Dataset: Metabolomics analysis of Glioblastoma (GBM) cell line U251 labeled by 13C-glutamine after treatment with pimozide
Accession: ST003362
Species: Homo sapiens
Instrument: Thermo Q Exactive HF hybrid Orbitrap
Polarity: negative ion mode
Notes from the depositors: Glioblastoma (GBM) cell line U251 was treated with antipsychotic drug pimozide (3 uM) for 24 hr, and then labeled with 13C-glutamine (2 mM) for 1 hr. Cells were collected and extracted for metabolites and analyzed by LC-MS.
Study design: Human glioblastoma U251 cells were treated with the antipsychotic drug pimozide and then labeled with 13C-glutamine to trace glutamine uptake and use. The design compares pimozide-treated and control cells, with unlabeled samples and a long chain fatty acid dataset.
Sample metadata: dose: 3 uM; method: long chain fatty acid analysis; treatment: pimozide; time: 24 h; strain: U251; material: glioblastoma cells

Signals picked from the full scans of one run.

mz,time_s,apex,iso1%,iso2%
270.216,683,3.0e5,-,-
340.249,683,1.6e5,-,-
509.332,683,1.4e5,-,-
314.242,683,1.2e5,-,-
502.294,683,1.5e5,23,-
494.290,683,1.2e5,-,-
354.265,683,1.1e5,-,-
662.406,683,1.2e5,-,-
311.223,683,9.8e4,-,-
552.346,683,2.9e5,24,-
294.244,683,1.8e5,17,-
612.387,684,2.5e5,30,-
599.372,684,1.0e5,-,-
635.220,684,1.2e5,-,-
739.413,684,2.3e5,43,-
397.223,684,5.3e5,24,-
383.207,684,4.2e5,-,-
293.212,684,2.7e5,25,-
305.213,684,9.1e4,-,-
478.265,684,9.2e4,-,-
464.316,684,2.1e5,-,-
257.212,684,3.0e5,-,-
336.193,684,1.5e5,-,-
612.255,684,8.8e4,-,-
384.211,684,8.6e4,-,-
283.228,685,1.8e5,-,-
725.402,685,1.6e5,-,-
248.166,685,8.7e4,-,-
267.197,685,2.0e5,-,-
506.326,685,1.4e5,21,-
638.278,685,1.0e5,-,-
592.362,685,3.2e5,36,-
582.368,685,1.6e5,-,-
434.237,686,3.5e5,-,-
606.377,686,2.3e5,-,-
563.345,686,1.5e5,-,-
342.265,686,1.9e5,-,-
626.276,686,1.7e5,34,-
516.310,686,1.6e5,-,-
552.273,686,1.4e5,-,-
356.280,687,1.3e5,-,-
636.350,687,9.5e4,-,-
180.420,687,9.7e4,-,-
552.312,687,1.1e5,-,-
404.150,688,1.6e5,-,-
379.147,688,1.4e5,-,-
346.180,688,1.1e5,-,-
386.177,688,2.1e5,-,-
687.351,688,2.3e5,57,-
184.351,688,1.2e5,-,-
433.203,688,1.2e5,-,-
631.199,688,9.1e4,-,-
319.228,688,1.4e5,23,-
592.265,688,8.9e4,-,-
531.272,689,7.2e5,30,-
328.232,689,5.4e5,25,-
377.291,689,1.2e5,-,-
213.150,689,1.0e5,-,-
383.292,689,4.1e5,29,-
204.008,689,1.0e5,-,-
223.000,689,9.1e4,-,-
728.437,689,9.0e4,25,-
451.328,689,7.0e5,-,-
465.344,689,5.7e5,29,-
391.307,689,1.5e5,-,-
418.354,689,8.8e4,-,-
452.332,689,1.7e5,-,-
723.239,690,1.5e5,-,-
704.314,690,1.4e5,-,-
690.297,690,1.2e5,-,-
405.322,690,9.6e4,-,-
386.237,690,9.9e4,-,-
703.310,690,3.8e5,-,-
255.197,690,2.6e5,-,-
640.363,690,8.8e4,-,-
537.300,690,2.6e5,-,-
360.276,690,9.5e4,-,-
505.312,690,1.3e5,-,-
604.363,691,1.3e5,25,-
264.161,691,1.2e5,-,-
504.310,691,4.1e5,-,-
313.238,691,1.1e5,-,-
554.382,691,3.0e5,-,-
620.357,691,1.2e5,-,-
533.288,691,3.0e5,38,-
549.367,691,2.1e5,-,-
610.314,691,1.3e5,-,-
492.309,691,1.2e5,-,-
492.346,692,2.1e5,43,-
634.374,692,1.8e5,-,-
583.200,692,2.3e5,36,-
596.300,692,2.1e5,-,-
650.406,692,2.5e5,38,-
628.237,692,1.5e5,-,-
191.181,692,1.4e5,-,-
371.281,693,1.0e5,-,-
636.389,693,2.7e5,44,-
351.181,693,1.1e5,-,-
497.166,693,9.7e4,-,-
689.294,693,2.8e5,-,-
619.290,693,2.1e5,-,-
354.265,693,1.2e5,-,-
672.225,693,1.1e5,28,-
342.265,693,1.1e5,-,-
272.231,694,5.3e5,12,-
402.269,694,1.1e5,-,-
606.379,694,4.6e5,35,-
592.363,694,5.9e5,35,-
540.367,694,3.0e5,34,-
386.140,694,2.3e5,-,-
402.135,694,1.4e5,-,-
257.176,694,2.4e5,-,-
594.283,694,2.0e5,-,-
664.422,695,1.4e5,22,-
491.337,695,1.1e5,-,-
620.292,695,9.5e4,-,-
575.308,695,9.3e4,-,-
594.377,695,3.9e5,28,-
613.363,695,1.7e5,-,-
237.186,695,1.5e5,-,-
688.295,695,1.2e5,-,-
383.291,695,1.0e5,-,-
345.177,695,9.7e4,-,-
698.367,695,8.9e4,30,-
355.286,695,8.7e4,-,-
505.353,696,1.6e5,-,-
327.181,696,1.3e5,-,-
712.424,696,1.2e5,51,-
349.123,696,2.5e5,-,-
337.184,696,1.7e5,-,-
562.225,696,1.6e5,39,-
530.284,696,1.6e5,-,-
544.304,696,1.1e5,-,-
305.215,696,1.9e5,-,-
371.245,696,1.1e5,-,-
385.259,697,1.1e5,-,-
505.313,697,1.3e5,-,-
309.244,697,9.4e4,-,-
756.488,697,4.8e5,37,17
566.339,697,2.0e5,-,-
772.509,697,1.7e5,44,-
216.854,697,1.7e5,17,-
505.111,697,1.5e5,46,-
337.151,697,1.1e5,-,-
747.246,697,2.0e5,45,-
394.107,698,2.3e5,-,-
262.096,698,1.0e5,-,-
355.249,698,9.5e4,-,-
274.145,698,2.7e5,-,-
296.177,698,3.9e5,-,-
375.183,698,3.5e5,-,-
609.350,698,2.6e5,35,-
362.170,698,9.8e4,-,-
227.144,698,2.1e5,-,-
211.171,698,8.9e4,-,-
798.535,698,1.8e5,-,-
361.167,699,5.2e5,-,-
395.104,699,8.8e4,-,-
411.359,699,3.8e5,27,-
366.265,699,1.8e5,-,-
662.406,699,1.6e5,44,-
547.351,699,9.7e4,-,-
213.186,699,6.2e5,-,-
311.223,700,1.1e5,-,-
214.190,700,1.1e5,-,-
650.329,700,1.0e5,-,-
369.277,700,1.9e5,-,-
666.400,700,1.3e5,-,-
362.245,700,8.8e4,-,-
373.279,700,5.1e5,-,-
554.288,700,3.2e5,33,-
326.270,701,5.3e5,23,-
589.364,701,1.8e5,19,-
389.266,701,1.6e5,-,-
583.188,701,9.0e4,-,-
516.310,701,3.0e5,32,-
227.129,701,1.9e5,-,-
609.260,701,1.5e5,-,-
785.512,701,4.9e5,48,17
594.377,701,2.1e5,12,-
569.172,701,1.2e5,-,-
342.265,701,8.7e4,-,-
534.330,701,1.3e5,21,-
491.323,701,1.1e5,-,-
255.123,702,1.5e5,-,-
310.239,702,2.1e5,14,-
611.404,702,1.2e5,23,-
313.238,702,6.6e5,20,-
533.289,702,4.0e5,28,-
506.288,702,3.5e5,28,-
566.389,702,1.4e5,-,-
622.212,702,1.4e5,-,-
496.305,702,9.9e4,29,-
538.351,702,3.3e5,-,-
553.372,702,1.2e5,-,-
617.369,702,9.7e4,-,-
729.325,702,9.1e4,-,-
432.334,702,9.0e4,-,-
283.228,703,2.0e5,-,-
418.318,703,1.4e5,-,-
535.294,703,9.0e4,-,-
742.453,703,1.2e5,-,-
539.356,703,9.4e4,-,-
648.383,703,1.0e5,-,-
297.187,703,1.4e5,-,-
708.448,703,9.2e4,-,-
295.227,703,6.7e5,-,-
552.368,703,4.3e5,-,-
728.437,703,1.6e5,44,-
227.144,703,1.5e5,12,-
688.423,703,1.0e5,52,-
652.384,704,1.3e5,-,-
405.322,704,1.0e5,-,-
626.405,704,3.3e5,-,-
419.338,704,8.9e4,-,-
297.244,704,4.1e5,24,-
618.380,704,3.0e5,35,-
640.421,704,2.5e5,38,-
296.231,704,1.4e5,-,-
532.266,704,1.1e5,-,-
604.363,704,3.7e5,38,-
627.409,704,1.2e5,-,-
274.145,705,1.8e5,-,-
631.408,705,1.0e5,23,-
594.337,705,4.1e5,-,-
324.193,705,2.1e5,-,-
608.355,705,2.7e5,-,-
595.340,705,1.3e5,-,-
339.220,705,1.2e5,-,-
634.473,706,1.9e5,-,-
526.305,706,1.0e5,-,-
400.307,706,5.8e5,25,-
541.371,706,1.4e5,-,-
554.384,706,2.8e5,38,-
540.367,706,4.7e5,-,-
633.306,706,1.1e5,21,-
568.362,706,1.0e5,-,-
530.288,707,1.7e5,36,-
560.300,707,6.2e5,31,-
476.315,707,1.6e5,29,-
234.976,707,1.8e5,-,-
386.140,707,1.8e5,27,-
385.260,708,1.9e5,-,-
371.246,708,1.4e5,-,-
399.276,708,6.6e5,26,-
475.343,708,1.3e5,29,-
235.134,708,2.0e5,-,-
586.310,708,5.5e5,25,-
725.435,708,3.6e5,-,-
508.305,708,3.3e5,-,-
711.420,708,3.2e5,40,16
537.334,708,1.2e5,-,-
589.364,709,2.0e5,32,-
726.439,709,1.4e5,-,-
774.498,709,1.3e5,45,-
532.341,709,9.3e4,-,-
665.294,709,9.1e4,-,-
407.281,709,1.1e5,21,-
196.026,709,8.7e4,-,-
664.293,709,1.9e5,-,-
660.350,709,1.1e5,-,-
347.244,709,6.0e5,20,23
361.260,710,7.0e5,21,21
313.239,710,3.8e5,22,-
650.407,710,3.1e5,42,-
580.237,710,2.1e5,37,-
562.312,710,2.1e5,-,-
489.359,710,1.7e5,-,-
341.270,710,1.5e5,-,-
310.239,710,8.7e4,-,-
674.367,710,1.6e5,-,-
413.291,710,1.0e5,-,-
596.300,710,2.3e5,-,-
550.305,710,9.6e4,-,-
495.365,710,4.0e5,20,-
478.295,710,1.8e5,32,-
477.347,710,1.2e5,-,-
482.353,710,1.1e5,-,-
552.276,710,8.7e4,27,25
536.300,711,6.8e5,28,-
549.302,711,4.9e5,-,-
321.244,711,1.6e5,26,-
609.305,711,1.5e5,-,-
662.365,711,1.1e5,-,-
438.295,711,9.0e4,-,-
437.292,712,3.4e5,-,-
557.334,712,2.9e5,-,-
652.293,712,1.2e5,-,-
227.202,712,1.7e5,-,-
390.266,712,1.7e5,-,-
283.228,712,1.5e5,-,-
578.358,712,1.1e5,-,-
577.355,713,3.1e5,-,-
411.328,713,2.1e5,39,-
508.341,713,2.1e5,-,-
221.155,713,1.6e5,-,-
559.292,713,1.5e5,-,-
612.389,713,1.2e5,-,-
597.422,713,1.2e5,-,-
565.363,713,6.4e5,28,4
640.293,713,4.2e5,45,14
650.365,713,3.5e5,35,-
558.336,713,2.3e5,-,-
545.274,713,1.7e5,-,-
664.380,713,1.8e5,32,-
338.270,713,1.0e5,-,-
223.020,713,8.7e4,-,-
251.165,713,1.1e5,-,-
249.186,713,9.8e4,-,-
409.311,713,9.3e4,-,-
241.160,713,8.9e4,-,-
550.277,713,8.9e4,-,-
557.289,713,2.4e5,38,-
480.273,714,2.7e5,-,-
311.259,714,3.3e5,21,-
754.454,714,1.1e5,51,-
538.351,714,3.6e5,28,-
552.367,714,2.6e5,31,-
594.283,715,4.3e5,37,-
671.322,715,1.9e5,-,-
527.281,715,1.3e5,-,-
672.226,715,1.5e5,-,-
485.395,716,1.5e5,41,-
471.380,716,2.1e5,29,-
691.310,716,1.4e5,-,-
302.168,716,2.1e5,-,-
705.325,716,1.5e5,-,-
578.358,716,1.3e5,-,-
486.282,717,1.9e5,-,-
611.322,717,5.1e5,33,-
563.345,717,3.7e5,28,-
577.360,717,3.5e5,-,-
723.247,717,1.6e5,-,-
729.458,717,1.0e5,-,-
344.172,717,1.5e5,-,-
493.313,717,1.1e5,-,-
652.382,717,1.1e5,-,-
608.355,718,1.1e5,-,-
554.325,718,2.9e5,36,-
676.423,718,2.4e5,42,-
385.260,718,6.1e5,24,-
371.245,719,6.4e5,25,-
622.414,719,2.0e5,-,-
662.408,719,1.3e5,36,-
285.243,719,1.0e5,-,-
237.186,719,9.3e4,-,-
586.316,719,2.0e5,-,-
577.278,719,1.5e5,29,-
301.266,719,1.4e5,-,-
368.130,719,1.2e5,-,-
323.259,719,1.5e5,-,-
248.582,719,1.3e5,-,-
229.200,720,7.0e5,13,-
609.215,720,4.7e5,39,16
480.310,720,4.4e5,-,-
690.439,720,2.3e5,-,-
650.328,720,2.7e5,-,-
231.206,720,2.6e5,-,-
513.302,720,1.9e5,-,-
591.293,720,1.4e5,-,-
271.192,720,8.7e4,-,-
481.314,720,1.2e5,-,-
730.328,720,1.2e5,-,-
747.247,721,3.1e5,45,-
715.310,721,2.3e5,-,-
512.297,721,1.7e5,-,-
346.145,721,1.0e5,-,-
415.271,721,9.7e4,-,-
258.215,721,1.1e5,-,-
729.325,721,3.0e5,-,-
642.380,721,1.2e5,50,-
397.273,721,9.8e4,-,-
404.302,721,1.9e5,22,-
257.212,721,6.3e5,-,-
528.310,721,3.4e5,-,-
270.216,721,3.0e5,-,-
534.290,721,1.3e5,-,-
645.307,721,1.1e5,-,-
716.313,721,9.2e4,-,-
248.080,722,3.5e5,-,-
497.167,722,1.8e5,-,-
345.208,722,1.2e5,-,-
295.228,722,4.2e5,-,-
348.248,722,1.0e5,-,-
363.267,722,1.8e5,-,-
599.319,723,1.0e5,39,-
347.244,723,5.2e5,-,-
365.272,723,9.5e4,-,-
321.244,723,1.8e5,19,-
349.251,723,1.1e5,-,-
342.265,723,6.8e5,23,6
583.381,723,1.3e5,16,-
568.363,723,6.0e5,31,7
283.228,723,1.4e5,-,-
678.400,723,1.0e5,-,-
354.247,724,2.0e5,-,-
693.421,724,8.7e4,-,-
529.305,724,6.8e5,29,9
374.292,724,4.8e5,22,-
388.307,724,1.4e5,-,-
